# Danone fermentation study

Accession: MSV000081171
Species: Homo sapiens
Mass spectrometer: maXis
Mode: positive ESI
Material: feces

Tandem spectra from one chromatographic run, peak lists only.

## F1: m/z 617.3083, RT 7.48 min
259.0356 82
269.1346 168
315.0955 129
389.1668 126
561.2546 76
613.9193 90
614.4245 83
615.3798 87
615.4202 108
617.3060 999

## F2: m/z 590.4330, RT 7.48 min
101.0951 234
117.0887 497
137.1025 265
175.1316 999
204.1552 250
291.2083 185
310.3080 283
460.2244 260
505.2307 221
533.2563 582

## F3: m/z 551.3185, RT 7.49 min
159.1017 12
449.2482 36
451.2673 12
477.2456 44
478.2560 14
494.2338 11
495.2545 20
549.3026 109
549.3668 13
551.3192 999

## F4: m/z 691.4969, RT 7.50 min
337.1008 190
685.4291 37
685.9233 62
686.4109 36
688.4047 35
688.4541 38
688.4908 49
689.4424 77
689.4797 58
691.4937 999

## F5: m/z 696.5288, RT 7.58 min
81.0697 54
133.0849 111
309.2441 80
309.2791 999
310.2791 209
337.1051 201
353.3079 65
679.5034 66
694.4612 106
696.5276 824

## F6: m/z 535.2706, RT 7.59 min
405.2040 33
419.2237 42
433.2048 37
434.2420 44
435.2543 63
436.2572 31
447.2161 84
448.2215 28
507.2754 48
535.2701 999

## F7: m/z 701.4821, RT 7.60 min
117.0884 14
176.1356 16
291.2248 23
309.2769 21
310.2746 35
421.1875 15
698.5099 25
698.5398 25
699.4713 17
701.4817 999

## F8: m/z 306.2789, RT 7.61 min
81.0675 20
98.0568 31
105.0377 18
105.0723 18
135.1138 25
217.1807 18
252.2371 18
295.0511 20
304.2991 28
306.2803 999

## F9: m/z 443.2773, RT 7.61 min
83.0153 58
101.0696 63
109.0990 63
121.1009 67
135.1154 70
173.1299 68
365.3067 70
427.3468 78
441.3366 99
443.2802 999

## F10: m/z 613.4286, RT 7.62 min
203.0191 8
310.2838 10
331.1701 23
598.4175 8
610.3903 9
610.4654 18
611.3384 10
611.4106 22
611.9131 16
613.4285 999

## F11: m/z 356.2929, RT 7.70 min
75.0241 46
93.0377 50
105.0321 50
117.0744 68
163.0779 63
211.0306 45
354.2288 59
354.2754 999
354.4103 87
356.2929 960

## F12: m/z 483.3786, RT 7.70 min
85.1004 25
97.1030 41
123.1167 23
130.0600 21
149.0926 31
175.0722 25
480.5471 34
481.2620 29
481.3496 599
483.3817 999

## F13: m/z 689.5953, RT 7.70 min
189.1286 47
337.1044 57
354.2769 999
355.2787 330
356.2900 472
357.2913 164
531.3851 59
686.4285 100
687.4113 93
687.4886 307

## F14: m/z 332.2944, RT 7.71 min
81.0312 6
81.0683 11
95.0835 10
98.0588 15
109.1000 6
121.1001 7
124.0745 14
135.1144 8
149.0577 22
332.2943 999

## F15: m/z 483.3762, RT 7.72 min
125.0930 20
130.0614 13
183.1010 12
235.9150 14
412.8265 12
443.3430 24
465.3803 18
481.1404 14
481.3602 216
483.3782 999

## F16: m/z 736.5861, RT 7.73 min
117.0928 125
337.1040 410
354.2771 353
355.2732 143
365.1464 227
405.2990 999
406.3060 285
733.4651 140
733.5352 238
734.5721 111

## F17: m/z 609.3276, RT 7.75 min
217.1064 175
327.2394 169
411.1434 150
455.1778 121
479.2567 200
489.3427 156
507.2586 143
575.4456 121
597.9005 140
609.3245 999

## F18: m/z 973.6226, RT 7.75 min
411.1275 121
489.3369 161
499.1935 88
515.3564 88
533.3685 178
534.3619 104
551.3239 118
577.3915 281
969.6376 90
973.6185 999

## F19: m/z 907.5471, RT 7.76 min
159.1011 38
163.0383 40
185.0697 38
483.3822 56
489.3303 77
593.3261 86
594.3318 77
904.6074 80
905.6428 56
907.5502 999

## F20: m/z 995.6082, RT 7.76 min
313.2387 37
321.8569 39
349.1662 37
445.3146 54
875.0670 36
991.5749 43
991.6483 53
991.7395 37
992.6505 36
995.6027 999

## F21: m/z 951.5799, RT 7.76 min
133.0839 52
134.0867 50
337.0992 47
424.7242 57
479.2457 44
648.3616 41
773.2291 63
947.6321 57
949.6255 69
951.5779 999

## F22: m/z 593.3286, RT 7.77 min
85.1001 74
87.0412 57
159.1144 57
177.1126 60
421.3550 66
537.2759 111
591.3233 145
591.3750 68
591.4101 90
593.3287 999

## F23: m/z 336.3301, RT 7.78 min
81.0671 141
83.0859 103
97.0960 81
102.0906 67
221.1798 65
244.2300 77
251.0679 73
253.1557 69
321.3173 73
334.3083 999

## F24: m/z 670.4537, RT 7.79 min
186.1260 295
302.2113 196
325.1988 211
659.4692 207
667.5278 378
667.9864 230
668.3688 173
668.4753 223
668.5049 216
670.4576 999

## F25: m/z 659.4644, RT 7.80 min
117.0895 999
135.1022 192
175.1222 153
215.1460 213
233.1794 174
389.2542 204
643.4481 171
656.4334 189
656.9503 240
657.4139 168

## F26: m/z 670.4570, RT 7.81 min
117.0887 89
175.1313 76
215.1457 47
365.1294 57
660.4691 51
667.4464 74
667.5097 130
667.9805 142
668.4835 114
670.4583 999

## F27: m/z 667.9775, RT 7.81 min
117.0893 320
175.1307 137
215.1426 332
233.1758 155
273.1877 122
357.2580 208
664.4718 124
665.4376 999
666.4286 266
667.9816 233

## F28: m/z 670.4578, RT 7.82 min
117.0917 57
175.1312 62
273.1852 47
302.2101 60
365.1249 43
667.5106 103
667.9765 102
668.4730 64
668.5081 43
670.4570 999

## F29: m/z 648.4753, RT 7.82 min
99.0782 104
117.0912 348
175.1309 282
233.1758 156
234.1762 85
337.1039 999
338.1053 115
645.4403 115
645.4758 78
646.4751 118

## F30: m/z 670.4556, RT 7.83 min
117.0891 52
175.1326 80
244.1676 36
273.1880 50
337.1066 40
365.1318 61
667.5096 70
667.9777 81
668.4919 103
670.4553 999

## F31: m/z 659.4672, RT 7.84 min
117.0898 999
157.1034 296
157.1238 269
175.1323 766
186.1236 941
215.1437 290
233.1759 719
244.1670 529
273.1856 589
389.2514 290

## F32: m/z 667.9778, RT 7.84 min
117.0919 298
175.1318 261
215.1437 330
273.1831 394
325.2021 213
357.2625 242
401.2897 224
659.4690 293
665.4450 999
667.9763 448

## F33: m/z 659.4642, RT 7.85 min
81.0308 176
99.0792 209
101.0951 159
117.0898 999
175.1334 309
186.1226 233
215.1441 286
233.1702 224
389.2504 145
505.3259 136

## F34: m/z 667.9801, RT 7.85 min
117.0912 577
175.1331 330
186.1227 553
273.1891 443
336.3238 520
337.1042 333
447.2866 354
659.4700 309
659.9606 291
665.4333 999

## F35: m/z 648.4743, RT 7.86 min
108.0847 352
115.0736 172
117.0887 630
137.1076 168
157.1167 171
175.1311 329
204.1532 245
233.1746 440
291.2148 213
337.1025 999

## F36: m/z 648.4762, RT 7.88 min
117.0889 715
137.1068 353
175.1310 849
204.1542 485
233.1735 671
278.9851 251
291.2173 207
337.1031 999
338.1087 224
645.4745 247

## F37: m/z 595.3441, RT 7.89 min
157.0991 35
310.3075 58
311.3157 33
327.3327 63
421.3463 63
537.2608 33
540.2861 35
592.3758 38
593.3349 276
595.3460 999

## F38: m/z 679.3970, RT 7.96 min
117.0900 229
175.1310 98
233.1740 79
337.1061 578
338.1010 70
339.3279 66
365.1368 999
366.1389 260
677.4057 78
679.4058 953

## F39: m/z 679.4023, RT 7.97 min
117.0915 359
175.1341 248
233.1723 181
337.1048 497
365.1314 782
366.1375 245
401.2781 103
677.4026 160
677.4645 175
679.4115 999

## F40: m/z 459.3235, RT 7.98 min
111.1133 23
135.1168 24
275.2497 19
303.2339 30
393.0156 18
402.3586 23
431.3713 18
457.2998 59
457.3783 24
459.3238 999

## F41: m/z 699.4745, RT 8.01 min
81.0312 48
99.0788 43
117.0877 79
175.1326 72
273.1851 37
688.4864 38
697.0044 147
697.4534 39
697.4952 101
699.4764 999

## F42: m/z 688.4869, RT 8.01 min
99.0742 158
115.0777 167
117.0893 999
157.1046 169
175.1323 278
186.1257 306
215.1439 318
244.1658 289
389.2579 264
686.5068 165

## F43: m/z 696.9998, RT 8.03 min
99.0800 362
115.0725 334
117.0886 922
175.1315 609
331.2027 414
331.2239 352
563.3727 299
688.4864 313
688.9991 494
696.9985 999

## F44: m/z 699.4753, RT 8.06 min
175.1323 27
215.1402 26
244.1649 63
273.1894 29
302.2018 27
311.2954 51
447.2881 30
697.0071 104
697.5048 82
699.4780 999

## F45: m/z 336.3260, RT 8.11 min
81.0324 6
81.0685 7
98.0588 11
154.1234 6
280.2638 17
336.3259 999

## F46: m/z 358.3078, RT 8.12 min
97.1000 40
105.0322 103
105.0657 38
149.0666 62
163.0477 27
163.0748 367
356.3479 49
358.3080 999

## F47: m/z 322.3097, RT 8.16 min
79.0532 50
109.0960 43
131.0699 39
234.8769 57
243.8530 45
245.0308 32
265.0159 50
286.0680 36
322.3112 999

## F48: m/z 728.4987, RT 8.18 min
117.0881 70
175.1321 45
215.1451 60
365.1321 87
717.5067 42
725.4863 65
725.8383 45
726.0208 138
726.5171 83
728.4983 999

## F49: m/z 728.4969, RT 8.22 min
81.0288 38
117.0914 47
175.1334 40
215.1476 41
365.1320 56
505.3317 37
717.5068 40
726.0178 159
726.5214 143
728.4982 999

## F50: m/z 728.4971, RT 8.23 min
99.0776 35
117.0901 54
215.1460 36
244.1653 44
273.1875 41
505.3321 37
724.9674 39
726.0228 116
726.5243 137
728.4981 999

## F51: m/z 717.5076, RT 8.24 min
99.0795 601
117.0899 999
175.1315 819
186.1239 894
215.1458 492
302.2054 422
370.3053 559
389.2490 511
447.2930 511
505.3310 440

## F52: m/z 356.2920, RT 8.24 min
75.0260 46
89.0391 48
97.0999 46
125.0932 51
156.0939 64
315.3848 41
331.2794 48
332.2338 48
354.3251 101
356.2900 999

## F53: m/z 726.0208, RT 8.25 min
117.0900 665
175.1315 386
186.1243 252
273.1831 276
389.2528 326
447.2921 257
723.3905 581
724.4011 259
724.4692 659
726.0262 999

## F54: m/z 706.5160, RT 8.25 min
99.0781 254
108.0859 459
115.0757 394
117.0899 952
166.1282 476
175.1334 999
204.1541 392
233.1750 814
262.1943 457
702.9481 312

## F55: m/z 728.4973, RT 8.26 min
117.0889 45
175.1319 28
244.1681 32
273.1873 42
717.5101 29
724.9756 40
725.4922 44
726.0178 121
726.5208 110
728.4982 999

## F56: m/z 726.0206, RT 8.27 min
117.0893 582
137.1049 299
175.1329 400
215.1437 314
273.1871 480
563.3822 257
723.3943 999
723.4811 249
724.4681 510
726.0208 659

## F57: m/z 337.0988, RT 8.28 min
84.0864 129
89.0607 125
159.1602 151
162.0983 125
277.2167 125
278.0788 117
282.2743 223
286.8654 197
335.2236 155
335.3143 999

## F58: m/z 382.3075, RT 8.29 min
84.0854 15
107.0870 16
128.0529 12
171.1167 13
191.1766 14
338.3365 16
345.3024 13
363.3695 12
380.2431 12
382.3084 999

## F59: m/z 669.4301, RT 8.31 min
81.0279 42
87.0420 285
117.0900 48
261.1635 64
366.1311 42
647.4435 46
666.9511 242
667.4548 206
667.4984 99
669.4294 999

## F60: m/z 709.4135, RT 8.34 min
175.1320 39
337.0977 39
365.1333 99
579.2805 26
651.3349 23
653.3530 68
654.3664 29
707.3981 337
707.4919 36
709.4127 999
